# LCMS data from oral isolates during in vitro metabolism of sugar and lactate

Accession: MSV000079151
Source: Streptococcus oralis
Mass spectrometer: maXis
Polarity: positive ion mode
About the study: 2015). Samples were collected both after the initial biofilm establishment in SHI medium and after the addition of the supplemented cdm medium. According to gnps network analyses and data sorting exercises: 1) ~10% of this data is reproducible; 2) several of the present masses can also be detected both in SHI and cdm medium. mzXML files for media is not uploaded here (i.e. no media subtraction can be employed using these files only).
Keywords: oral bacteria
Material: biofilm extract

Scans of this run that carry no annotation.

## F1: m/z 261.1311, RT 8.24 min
107.0907/12, 181.9809/11, 215.9843/12, 219.1105/14, 243.1509/10,
256.9529/13, 259.1044/11, 259.1585/11, 259.3031/11, 261.1298/100

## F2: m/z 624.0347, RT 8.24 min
289.9387/4, 395.9606/3, 413.9709/7, 455.9856/3, 475.9933/4,
477.9859/7, 540.0049/12, 558.0092/6, 622.0298/100, 624.0332/3

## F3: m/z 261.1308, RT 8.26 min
97.0383/14, 100.9930/12, 168.9389/13, 174.9910/15, 176.0536/11,
187.0770/10, 222.1880/11, 248.9482/14, 259.1588/11, 261.1306/100

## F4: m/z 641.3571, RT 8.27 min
199.0158/48, 329.1995/47, 405.0204/45, 432.9050/54, 443.2773/65,
465.3290/73, 466.3566/48, 544.5844/53, 638.9615/50, 641.3568/100

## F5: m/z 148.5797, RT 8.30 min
91.0552/5, 93.0749/5, 106.0018/7, 107.0041/5, 107.0708/7,
120.0791/16, 124.0133/12, 134.0963/59, 135.1037/100, 136.1078/9

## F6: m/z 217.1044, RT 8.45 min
97.9896/16, 115.9413/12, 131.9757/14, 133.9286/12, 149.9729/16,
168.1070/17, 180.0050/14, 185.1006/13, 215.0873/12, 217.1052/100

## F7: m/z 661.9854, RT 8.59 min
123.0481/12, 296.8985/12, 375.9385/11, 377.9168/10, 494.7955/11,
596.0110/12, 602.3636/12, 617.1818/15, 659.9855/100, 661.9861/12

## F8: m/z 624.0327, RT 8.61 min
331.9525/3, 393.9710/4, 415.9694/4, 455.9851/3, 475.9887/4,
477.9864/5, 540.0045/10, 558.0169/3, 622.0285/100, 624.0352/3

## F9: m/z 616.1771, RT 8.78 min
148.0439/13, 498.1491/13, 518.9314/17, 544.1618/14, 555.1642/12,
557.1587/76, 558.1643/25, 614.1747/20, 614.5533/14, 616.1727/100

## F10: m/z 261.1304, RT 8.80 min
116.9356/11, 131.0080/12, 134.9970/8, 151.0227/8, 180.9402/8,
203.1359/9, 217.1997/10, 238.9454/9, 259.2771/10, 261.1304/100

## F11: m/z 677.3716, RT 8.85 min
370.8428/12, 411.8498/11, 421.1387/12, 484.8672/13, 515.3187/34,
516.3082/12, 544.3752/11, 610.7747/11, 653.2626/14, 677.3721/100

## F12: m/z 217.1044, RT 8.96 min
95.0858/8, 101.9493/9, 109.9893/9, 155.0655/7, 160.9922/12,
184.0784/7, 191.1715/9, 192.9395/11, 200.1011/8, 217.1039/100

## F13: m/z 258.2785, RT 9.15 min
140.9841/10, 165.9798/10, 193.1441/9, 197.9729/9, 205.1352/10,
208.9497/9, 236.9470/10, 246.9675/11, 256.2573/10, 258.2783/100

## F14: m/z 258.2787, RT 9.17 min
164.9914/15, 171.9659/11, 186.9218/13, 197.1698/12, 206.9606/17,
207.0519/10, 217.0795/10, 221.2130/9, 235.9583/7, 258.2769/100

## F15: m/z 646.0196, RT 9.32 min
211.9667/6, 290.8768/7, 324.9631/8, 398.9989/7, 453.6537/7,
457.6812/8, 466.9327/7, 609.0498/7, 644.0107/100, 646.0284/15

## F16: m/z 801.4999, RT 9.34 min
170.8403/9, 192.9892/12, 205.9997/8, 253.0469/10, 434.9156/9,
458.9167/9, 557.8967/9, 596.0645/11, 644.0089/10, 801.4958/100

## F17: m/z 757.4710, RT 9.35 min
183.0968/12, 199.0916/11, 378.9428/9, 462.1883/10, 567.8217/10,
570.9941/14, 645.9431/9, 662.4664/12, 704.2915/13, 757.4662/100

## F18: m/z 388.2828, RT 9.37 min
99.9855/7, 216.9213/10, 232.9263/8, 244.9230/9, 252.9141/12,
280.8630/7, 329.9692/8, 354.4260/10, 386.2225/8, 388.2809/100

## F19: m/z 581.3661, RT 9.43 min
129.0291/7, 171.0601/7, 256.0061/8, 366.3532/6, 391.8632/6,
474.9746/7, 507.8921/9, 519.8430/8, 561.3053/6, 581.3641/100

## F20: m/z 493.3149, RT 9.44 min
207.9438/9, 216.0983/9, 262.0955/8, 413.4185/12, 421.2384/8,
427.1846/9, 436.1201/8, 446.1773/10, 491.3264/8, 493.3116/100

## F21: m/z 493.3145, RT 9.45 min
134.9254/6, 175.0331/5, 183.1022/5, 185.0518/7, 189.0065/7,
243.1322/6, 313.1681/5, 397.9103/6, 447.1785/5, 493.3117/100

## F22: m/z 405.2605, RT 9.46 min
184.0741/23, 265.2821/13, 268.9707/14, 274.9077/9, 277.8392/8,
287.9041/9, 366.1515/11, 382.1887/9, 393.8041/10, 405.2596/100

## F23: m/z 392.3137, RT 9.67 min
184.0731/9, 298.9392/10, 303.8108/9, 318.9922/10, 341.7535/10,
349.0177/9, 351.1775/10, 373.9610/9, 390.2161/11, 392.3122/100

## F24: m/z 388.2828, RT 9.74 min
141.0526/13, 172.9670/12, 193.9886/11, 194.8683/12, 223.0849/15,
299.1904/12, 346.0754/11, 349.1690/14, 384.9132/11, 388.2805/100

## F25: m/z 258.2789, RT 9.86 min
101.9513/7, 110.9767/7, 149.0506/8, 164.9812/8, 181.0777/7,
196.0035/7, 217.1558/9, 225.0123/8, 248.1636/8, 258.2776/100

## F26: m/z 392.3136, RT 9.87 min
149.0263/12, 190.0833/10, 222.8649/10, 276.8681/11, 288.9790/10,
293.8919/10, 354.8795/11, 374.2195/14, 390.2946/24, 392.3125/100

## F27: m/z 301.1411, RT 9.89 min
109.0998/9, 117.0712/9, 133.0272/8, 148.9024/8, 159.1139/9,
187.1505/9, 232.1493/9, 258.2787/12, 294.9164/8, 301.1393/100

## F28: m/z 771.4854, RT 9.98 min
201.0707/9, 391.8989/6, 450.1295/7, 597.6644/8, 633.8707/6,
687.2672/9, 700.7206/7, 725.9578/8, 751.9745/6, 771.4836/100

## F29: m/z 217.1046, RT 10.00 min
96.9972/12, 112.9902/7, 126.9734/6, 133.9286/5, 163.1103/6,
165.0094/7, 170.9289/5, 173.0980/7, 173.9264/7, 217.1030/100

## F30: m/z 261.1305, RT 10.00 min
144.9989/6, 193.8778/5, 201.9324/6, 203.1447/6, 222.1792/7,
222.9690/5, 237.9007/5, 259.0757/6, 259.2801/15, 261.1302/100

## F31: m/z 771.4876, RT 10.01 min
129.9850/12, 158.9633/14, 226.9450/13, 384.9446/13, 400.9334/12,
418.8631/15, 492.7615/17, 532.2179/14, 769.5514/20, 771.4835/100

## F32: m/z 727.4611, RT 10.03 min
135.1197/10, 156.0758/10, 185.0789/12, 270.9787/10, 335.2213/10,
381.4228/10, 388.2865/12, 424.2611/10, 657.3236/9, 727.4592/100

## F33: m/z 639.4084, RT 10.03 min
272.1594/9, 328.2507/8, 390.2027/9, 420.9757/8, 421.9032/10,
493.3448/11, 510.9470/8, 583.9119/8, 608.0190/8, 639.4081/100

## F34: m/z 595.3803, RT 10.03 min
127.0317/10, 198.1831/9, 218.0396/11, 276.1103/9, 302.9580/9,
306.8677/11, 326.0548/11, 475.9861/12, 541.1069/12, 595.3771/100

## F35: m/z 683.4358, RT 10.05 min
140.1417/5, 217.0708/5, 218.0777/6, 252.9521/5, 331.1887/5,
456.6599/7, 597.0855/6, 597.3173/8, 600.9482/5, 683.4332/100

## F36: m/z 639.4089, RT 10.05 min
142.0543/4, 244.1294/4, 287.1483/4, 338.0988/4, 338.9776/4,
428.9060/4, 522.9199/4, 554.3019/4, 599.7194/4, 639.4072/100

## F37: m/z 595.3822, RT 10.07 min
158.9658/5, 170.1535/5, 283.1088/5, 287.1550/6, 307.8760/5,
353.0598/4, 460.8716/6, 566.8170/6, 592.8475/4, 595.3823/100

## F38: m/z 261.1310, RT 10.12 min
137.9685/8, 165.0170/6, 184.8839/7, 203.1418/7, 208.9553/8,
210.9711/8, 246.1017/6, 258.2785/7, 259.2791/18, 261.1312/100

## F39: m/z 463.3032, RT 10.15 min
127.0339/11, 215.0842/20, 281.2899/11, 337.1578/20, 343.9718/11,
377.1970/12, 421.4697/11, 441.3308/11, 461.4013/11, 463.3038/100

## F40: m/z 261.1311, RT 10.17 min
144.0776/6, 168.9000/5, 195.1156/5, 203.1417/8, 222.8945/7,
236.1632/6, 251.0721/6, 259.0819/6, 259.2817/15, 261.1310/100

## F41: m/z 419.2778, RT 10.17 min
149.0239/9, 222.9629/12, 250.0702/8, 265.9404/10, 268.8923/12,
323.9521/12, 333.1669/11, 374.3965/13, 392.9277/8, 419.2748/100

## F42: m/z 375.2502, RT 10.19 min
177.9733/9, 184.9868/10, 202.0172/10, 299.0905/11, 314.2150/11,
316.3848/11, 353.1157/8, 363.9877/9, 373.1577/13, 375.2490/100

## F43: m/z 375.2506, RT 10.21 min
220.9379/12, 249.1042/11, 251.0659/13, 316.9870/10, 328.3913/11,
331.9606/17, 332.2725/11, 336.9507/11, 360.2423/11, 375.2488/100

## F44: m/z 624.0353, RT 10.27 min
351.9542/5, 393.9724/7, 415.9667/3, 455.9899/8, 475.9928/6,
477.9887/9, 540.0097/11, 558.0208/7, 622.0303/100, 624.0317/4

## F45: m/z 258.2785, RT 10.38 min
146.8934/8, 179.9488/11, 194.9627/9, 198.9147/8, 216.9388/7,
233.2088/7, 236.9223/10, 240.2608/9, 249.0120/9, 258.2785/100

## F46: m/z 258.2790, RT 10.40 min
99.1178/7, 105.0696/7, 152.0395/8, 152.9562/9, 170.0142/7,
175.1095/8, 207.9755/10, 227.9084/8, 234.9567/9, 258.2789/100

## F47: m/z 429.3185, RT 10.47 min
133.0662/15, 309.2184/14, 331.2284/14, 343.1934/13, 358.2504/12,
360.8997/16, 373.8192/12, 407.2085/14, 427.3863/14, 429.3187/100

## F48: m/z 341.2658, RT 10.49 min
163.0721/9, 166.9452/11, 240.2239/9, 293.1282/8, 301.9161/8,
302.1444/8, 314.9069/9, 316.2575/8, 339.3294/9, 341.2642/100

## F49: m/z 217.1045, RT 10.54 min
122.9687/5, 134.8860/8, 168.0269/6, 178.0715/7, 185.1329/8,
198.1155/8, 217.1043/100

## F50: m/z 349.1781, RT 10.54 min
152.9463/7, 185.0247/8, 208.9668/8, 217.1117/11, 236.9468/9,
279.9164/8, 291.1891/10, 293.0293/12, 347.2701/9, 349.1787/100

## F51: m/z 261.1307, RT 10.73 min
98.9771/6, 136.1116/7, 183.9784/5, 184.9488/5, 205.9283/4,
218.1040/7, 219.9774/7, 259.1171/6, 259.2809/14, 261.1308/100

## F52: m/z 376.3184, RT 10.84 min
176.1540/5, 202.8979/4, 207.8922/5, 211.0521/5, 223.1175/5,
298.9150/5, 300.8934/5, 328.2397/5, 366.2315/5, 376.3167/100

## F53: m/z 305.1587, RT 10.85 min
130.8941/11, 162.0925/12, 163.1483/15, 172.9435/14, 224.1443/13,
227.9445/13, 284.9233/11, 302.2378/11, 303.1485/11, 305.1548/100

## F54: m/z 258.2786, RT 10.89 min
112.9225/11, 118.1007/14, 140.0593/14, 159.1214/7, 180.9006/17,
201.0708/9, 214.1397/12, 238.1831/11, 256.2643/17, 258.2782/100

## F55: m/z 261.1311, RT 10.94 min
95.0839/6, 133.1076/6, 174.9910/6, 177.9601/5, 203.1589/5,
237.8730/5, 245.2284/5, 259.0949/6, 259.2808/14, 261.1292/100

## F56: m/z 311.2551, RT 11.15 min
156.0013/9, 201.8589/12, 227.1550/12, 231.9160/8, 237.1032/16,
251.1227/9, 263.8708/12, 309.1381/12, 309.2046/11, 311.2539/100

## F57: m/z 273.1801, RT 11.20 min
140.1301/14, 156.0859/12, 184.2136/13, 212.2101/12, 213.2118/11,
230.2151/42, 231.2260/11, 231.2559/11, 248.2296/17, 273.1794/100

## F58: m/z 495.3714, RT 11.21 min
257.1942/31, 267.1599/47, 275.2049/28, 285.1726/100, 303.1824/56,
304.1894/50, 371.2985/20, 380.2995/26, 380.8025/28, 495.3733/39

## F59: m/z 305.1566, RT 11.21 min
137.0561/14, 138.1323/11, 257.2211/11, 270.2258/10, 285.1749/17,
288.1983/11, 303.0898/12, 303.1785/24, 303.2261/13, 305.1560/100

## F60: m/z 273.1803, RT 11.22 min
93.0762/7, 143.9773/8, 220.9823/7, 228.1759/6, 229.2137/10,
230.2189/14, 231.2259/6, 248.2272/17, 252.0033/7, 273.1798/100

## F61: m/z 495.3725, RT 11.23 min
95.0858/27, 229.2157/24, 267.1625/34, 268.1664/19, 285.1712/100,
286.1785/29, 303.1822/37, 304.1930/22, 371.2973/37, 380.3013/21

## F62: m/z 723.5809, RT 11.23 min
173.0770/9, 267.1618/18, 268.1619/12, 285.1718/18, 289.1685/9,
303.1819/27, 304.1808/9, 374.3015/100, 375.3064/30, 495.3663/20

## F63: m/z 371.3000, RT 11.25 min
196.1344/88, 240.8844/90, 305.1390/84, 330.9893/90, 339.2193/81,
340.0005/73, 347.1646/77, 348.0032/82, 351.1922/82, 359.7361/100

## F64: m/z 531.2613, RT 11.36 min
263.0453/4, 319.1112/13, 320.1148/6, 370.0538/4, 431.2335/7,
432.2436/5, 433.2363/6, 488.2969/8, 494.0919/4, 531.2605/100

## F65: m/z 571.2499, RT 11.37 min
371.1266/7, 509.2810/10, 525.2467/9, 526.2504/7, 531.2581/100,
532.2641/25, 533.2662/6, 543.2537/8, 549.2784/7, 571.2479/24

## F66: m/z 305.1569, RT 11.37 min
136.9293/33, 263.1255/28, 269.0164/18, 271.6998/19, 272.1315/41,
281.1364/100, 282.1384/26, 290.1398/35, 291.1483/18, 305.1565/63

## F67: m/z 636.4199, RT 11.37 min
135.1039/12, 150.1263/100, 151.1295/24, 175.1174/11, 243.2967/11,
525.2341/10, 594.2292/19, 611.2307/12, 612.2444/14, 634.4198/11

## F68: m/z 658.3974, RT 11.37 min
150.1247/31, 151.1450/11, 433.2031/11, 509.2784/100, 510.2834/35,
512.8379/16, 531.2579/19, 532.2653/20, 557.1824/12, 655.5283/12

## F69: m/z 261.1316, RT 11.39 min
115.0515/4, 150.8956/4, 165.9489/5, 168.9829/6, 204.8787/5,
232.9293/3, 237.1031/6, 258.2785/4, 259.2812/12, 261.1290/100

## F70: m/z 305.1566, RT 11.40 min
262.1277/13, 263.1218/19, 264.1326/13, 272.1274/15, 273.1419/10,
281.1358/100, 290.1397/58, 290.1745/11, 293.1437/10, 305.1541/67

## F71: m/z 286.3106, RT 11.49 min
169.9857/3, 192.9147/3, 197.0415/4, 267.2276/3, 268.3056/6,
283.1526/3, 283.1860/4, 284.2839/2, 284.3326/2, 286.3102/100

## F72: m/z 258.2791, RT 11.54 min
119.9137/16, 140.9157/18, 192.9424/17, 256.2628/16, 258.2784/100

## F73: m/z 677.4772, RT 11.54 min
267.1821/19, 270.9658/15, 410.3736/15, 430.9243/15, 509.3202/18,
531.2729/24, 532.6684/16, 577.7202/20, 619.7307/15, 677.4768/100

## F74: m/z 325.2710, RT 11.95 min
212.8574/5, 216.0985/7, 234.1461/5, 236.8276/7, 275.9022/5,
280.9132/6, 283.1157/6, 286.3059/14, 323.2794/8, 325.2704/100

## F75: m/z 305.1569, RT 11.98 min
109.1021/10, 275.1358/7, 282.9116/10, 287.9991/6, 303.2216/8,
305.1558/100

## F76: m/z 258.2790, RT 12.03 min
135.0018/15, 213.1681/14, 258.2775/100

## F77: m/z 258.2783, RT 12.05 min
155.1375/12, 162.9503/17, 187.1751/13, 188.1676/12, 214.9152/11,
216.2038/12, 217.9926/17, 233.1209/12, 256.2656/30, 258.2778/100

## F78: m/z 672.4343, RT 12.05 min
203.1874/12, 218.9222/20, 262.9341/14, 281.2168/13, 362.9219/15,
370.2418/12, 413.2166/13, 523.6076/13, 583.8351/13, 672.4355/100

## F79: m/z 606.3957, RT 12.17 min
190.9296/14, 200.9542/14, 260.9467/12, 338.2124/13, 362.9219/12,
407.9138/12, 523.8399/11, 603.4395/18, 604.8923/13, 606.3964/100

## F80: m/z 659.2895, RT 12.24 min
135.0039/3, 156.0759/3, 175.9587/4, 264.9583/3, 392.1829/3,
559.1437/4, 593.3908/4, 597.2367/3, 657.3699/3, 659.2859/100

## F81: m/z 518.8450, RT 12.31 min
226.9572/30, 259.9158/18, 270.9723/19, 279.8202/18, 302.9686/19,
370.1883/18, 448.9652/18, 502.4087/17, 516.3892/19, 518.8436/100

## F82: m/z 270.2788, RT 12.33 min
105.0676/10, 129.9510/7, 147.1204/11, 217.1853/9, 252.2374/9,
254.2422/8, 268.2371/9, 270.2787/100

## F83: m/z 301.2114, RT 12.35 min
104.0805/8, 160.1399/8, 242.1465/7, 246.0832/8, 257.2486/6,
258.2513/18, 258.2777/12, 285.2192/6, 299.1555/8, 301.2110/100

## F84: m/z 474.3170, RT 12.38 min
127.0362/16, 288.9182/16, 313.1998/14, 382.8543/15, 431.1609/14,
471.3317/25, 471.3639/25, 472.2591/16, 472.3681/18, 474.3153/100

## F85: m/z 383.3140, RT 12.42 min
149.0190/4, 149.1284/4, 158.9608/4, 184.8894/4, 322.1458/5,
329.0408/4, 331.2105/5, 341.0181/5, 381.3178/4, 383.3130/100

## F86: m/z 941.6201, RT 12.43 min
244.9698/12, 347.0895/23, 428.8690/11, 492.8808/12, 664.3789/11,
685.3821/20, 781.5787/12, 841.8718/11, 862.3036/15, 941.6171/100

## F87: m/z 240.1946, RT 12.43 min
132.9790/9, 139.1093/10, 183.0942/12, 203.8858/13, 204.1530/13,
240.1958/100

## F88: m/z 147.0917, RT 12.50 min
98.9634/6, 106.0658/7, 108.1272/7, 132.0696/7, 133.0710/7,
133.9571/10, 134.0963/22, 135.1035/100, 136.1056/7, 147.0907/10

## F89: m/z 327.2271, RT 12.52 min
149.1310/9, 175.1098/10, 225.1052/9, 227.2063/10, 248.2424/13,
266.2493/19, 284.2932/32, 285.3119/8, 286.3065/20, 327.2268/100

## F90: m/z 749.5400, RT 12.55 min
162.0116/11, 227.1070/15, 250.2562/14, 267.1527/12, 270.0753/14,
270.9831/16, 350.2980/13, 352.3348/13, 458.9042/11, 749.5358/100

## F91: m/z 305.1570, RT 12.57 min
142.1208/6, 184.1704/4, 189.1763/2, 248.1105/4, 302.3453/3,
305.1556/100

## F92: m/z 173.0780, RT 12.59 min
144.0827/11, 155.0731/11, 173.0785/100

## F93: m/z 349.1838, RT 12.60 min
167.1024/7, 184.8897/6, 264.2559/8, 275.2812/7, 294.9237/10,
307.2587/7, 310.3145/10, 335.1598/7, 347.1707/6, 349.1829/100

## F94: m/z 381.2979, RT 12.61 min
182.9491/4, 184.0720/7, 198.0291/4, 223.0971/5, 242.8472/4,
313.1862/4, 338.1725/6, 339.9572/3, 357.1896/3, 381.2958/100

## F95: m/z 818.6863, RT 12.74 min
104.1028/10, 184.0727/100, 185.0750/28, 369.3692/9, 408.8991/10,
752.5098/13, 814.6815/21, 815.6960/25, 816.6965/13, 818.6871/13

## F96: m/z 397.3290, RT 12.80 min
184.0786/24, 185.0709/9, 200.9496/9, 228.0168/12, 264.9226/11,
288.1443/13, 337.2177/13, 395.2394/7, 395.2672/11, 397.3268/100

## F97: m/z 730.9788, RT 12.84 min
174.9360/20, 184.0733/84, 200.9510/29, 364.8927/22, 589.5603/28,
591.5707/23, 592.5775/21, 728.4653/22, 728.8095/23, 730.9871/100

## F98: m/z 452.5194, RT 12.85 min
149.9852/11, 203.1364/11, 271.2345/9, 321.2144/10, 330.2444/9,
337.9161/9, 382.2957/9, 385.2378/9, 393.1887/11, 452.5207/100

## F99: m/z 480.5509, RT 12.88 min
167.9677/7, 170.0090/7, 216.9212/8, 218.9198/5, 236.1970/7,
277.8957/7, 441.3019/7, 466.8082/7, 478.2292/8, 480.5468/100

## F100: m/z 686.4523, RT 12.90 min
135.0050/8, 151.1377/5, 184.0730/6, 244.1698/6, 265.9763/6,
353.2966/5, 362.9102/6, 677.2136/6, 684.5047/5, 686.4499/100

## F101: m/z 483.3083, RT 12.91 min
171.0005/10, 195.1379/9, 218.9232/8, 294.9267/9, 329.1686/8,
394.9029/9, 480.5495/54, 481.3398/11, 481.5502/49, 483.3047/100

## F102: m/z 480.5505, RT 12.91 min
218.9191/10, 219.9834/9, 243.2936/9, 253.1895/9, 259.3191/9,
260.9498/11, 270.3107/11, 277.9023/9, 381.3271/11, 480.5507/100

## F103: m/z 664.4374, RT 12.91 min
269.8789/4, 526.8456/4, 530.8596/5, 590.4464/4, 597.7908/4,
642.4478/4, 654.4691/5, 662.4352/5, 662.4803/5, 664.4344/100

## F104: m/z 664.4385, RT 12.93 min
150.1241/4, 200.9511/3, 312.2954/4, 444.8797/4, 488.8639/3,
603.2486/4, 605.3621/4, 622.0387/4, 662.4473/5, 664.4366/100

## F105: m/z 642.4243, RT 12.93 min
150.1265/6, 226.9468/9, 272.1791/8, 372.9465/6, 404.9165/8,
604.7894/6, 611.3827/6, 639.9333/6, 640.4741/6, 642.4254/100

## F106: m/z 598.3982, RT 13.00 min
158.9593/3, 200.9507/5, 216.9257/4, 265.9634/3, 355.2471/4,
530.8607/5, 587.8911/3, 595.3702/3, 596.8328/4, 598.3965/100

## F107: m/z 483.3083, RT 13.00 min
137.1376/12, 258.2914/12, 271.1262/12, 300.7968/12, 359.2270/12,
405.3491/13, 415.2783/12, 480.5516/58, 481.5527/43, 483.3068/100

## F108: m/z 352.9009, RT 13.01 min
142.9976/13, 147.0866/15, 184.0732/100, 185.0784/16, 226.9559/13,
264.2646/30, 265.2722/16, 331.3000/23, 350.1857/15, 351.1832/22

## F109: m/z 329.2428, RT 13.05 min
158.9632/10, 208.2162/12, 268.2693/14, 286.3011/22, 287.3167/15,
289.2496/11, 304.2998/10, 312.3197/18, 327.2271/13, 329.2384/100

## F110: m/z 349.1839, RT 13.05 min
151.0349/3, 184.0699/8, 216.9123/6, 264.2671/9, 278.9283/5,
280.2161/4, 347.1571/4, 349.1833/100

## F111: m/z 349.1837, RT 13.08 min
175.1305/6, 184.0502/8, 184.0747/12, 211.1561/5, 264.2719/7,
275.1552/8, 297.1867/6, 343.2745/6, 347.2833/5, 349.1828/100

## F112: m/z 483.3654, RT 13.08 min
155.1398/17, 199.0214/17, 226.9479/18, 288.1507/22, 329.1689/30,
452.8824/21, 480.4468/18, 480.5474/99, 481.5526/100, 483.3641/99

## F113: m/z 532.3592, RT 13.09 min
150.1279/3, 200.9574/3, 329.2342/5, 372.2700/3, 415.4240/3,
465.2096/3, 521.3506/3, 529.3242/3, 530.2870/3, 532.3563/100

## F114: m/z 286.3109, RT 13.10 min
107.0927/9, 134.0621/9, 139.0506/11, 187.1776/9, 229.2202/9,
233.1510/8, 254.1019/6, 273.1286/8, 284.2786/6, 286.3084/100

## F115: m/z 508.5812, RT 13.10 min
135.0062/11, 167.0043/9, 191.1741/9, 243.1135/8, 255.2806/14,
281.2866/11, 441.2806/9, 462.7018/9, 463.1557/11, 508.5795/100

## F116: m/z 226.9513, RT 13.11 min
142.9905/80, 143.9607/68, 166.1594/75, 167.0739/100, 182.1556/80,
209.1029/79, 211.1390/73, 212.1205/68, 225.1378/75, 225.2005/72

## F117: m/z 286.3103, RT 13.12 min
167.9729/6, 214.0874/7, 268.2631/5, 268.2957/7, 284.1379/4,
284.2520/7, 284.2882/20, 284.3292/6, 286.3100/100

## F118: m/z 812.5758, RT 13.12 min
130.1166/2, 135.1044/8, 146.9840/3, 150.1263/100, 151.1292/11,
184.0721/37, 185.0754/5, 362.9218/3, 626.5765/3, 809.6748/3
